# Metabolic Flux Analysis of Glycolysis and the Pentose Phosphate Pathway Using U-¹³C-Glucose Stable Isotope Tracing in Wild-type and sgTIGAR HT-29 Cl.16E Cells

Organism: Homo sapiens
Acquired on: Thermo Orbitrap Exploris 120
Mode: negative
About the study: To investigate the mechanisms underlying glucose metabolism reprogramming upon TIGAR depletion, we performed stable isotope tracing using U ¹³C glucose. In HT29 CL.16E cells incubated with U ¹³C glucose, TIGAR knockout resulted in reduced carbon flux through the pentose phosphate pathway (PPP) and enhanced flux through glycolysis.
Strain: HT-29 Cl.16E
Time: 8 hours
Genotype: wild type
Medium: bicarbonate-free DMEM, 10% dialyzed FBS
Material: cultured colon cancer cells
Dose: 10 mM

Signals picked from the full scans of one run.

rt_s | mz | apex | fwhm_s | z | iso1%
213 | 92.9280 | 3.2e6 | 1 | - | -
213 | 112.9856 | 2.2e6 | 6 | 1 | 4
214 | 165.8373 | 3.2e6 | 2 | - | -
214 | 92.0345 | 3.0e6 | 2 | - | -
214 | 130.8892 | 2.3e6 | 1 | - | -
215 | 148.0526 | 5.1e6 | 1 | 1 | 20
215 | 163.8403 | 4.7e6 | 4 | - | -
215 | 146.0459 | 4.7e6 | 2 | 1 | 13
215 | 74.0248 | 3.3e6 | 3 | - | -
215 | 116.0353 | 2.7e6 | 3 | 1 | 8
215 | 118.0421 | 2.5e6 | 2 | 1 | 6
216 | 128.8922 | 2.8e6 | 2 | 1 | 13
216 | 289.0500 | 3.3e6 | 4 | - | -
216 | 325.0266 | 3.3e6 | 5 | 1 | 11
216 | 162.8392 | 2.4e6 | 4 | - | -
217 | 289.0696 | 7.5e6 | 3 | - | -
217 | 291.0666 | 2.5e6 | 3 | 1 | 10
217 | 92.9280 | 7.2e6 | 4 | - | -
217 | 92.0345 | 3.6e6 | 2 | - | -
217 | 157.9082 | 2.1e6 | 2 | 1 | 17
217 | 94.9251 | 5.3e6 | 5 | - | -
217 | 167.8344 | 3.1e6 | 1 | - | -
217 | 165.8373 | 9.7e6 | 4 | - | -
217 | 163.8403 | 9.6e6 | 3 | - | -
217 | 162.8424 | 6.7e6 | 3 | - | -
217 | 164.8396 | 6.2e6 | 3 | - | -
217 | 155.9111 | 2.5e6 | 2 | - | -
217 | 160.8420 | 2.5e6 | 6 | - | -
217 | 166.8350 | 2.4e6 | 3 | - | -
218 | 221.0529 | 3.2e7 | 9 | 1 | 0
218 | 134.8947 | 1.8e7 | 4 | - | -
218 | 136.8917 | 5.8e6 | 4 | - | -
218 | 134.8948 | 1.9e7 | 1 | - | -
218 | 89.0244 | 5.5e6 | 12 | - | -
218 | 148.0526 | 5.1e6 | 3 | 1 | 15
218 | 146.0459 | 3.9e6 | 1 | 1 | 12
218 | 92.0345 | 3.9e6 | 3 | - | -
218 | 135.8948 | 2.2e6 | 1 | 1 | 5
219 | 182.9301 | 4.5e6 | 2 | 1 | 11
219 | 195.8108 | 2.3e6 | 2 | 1 | 4
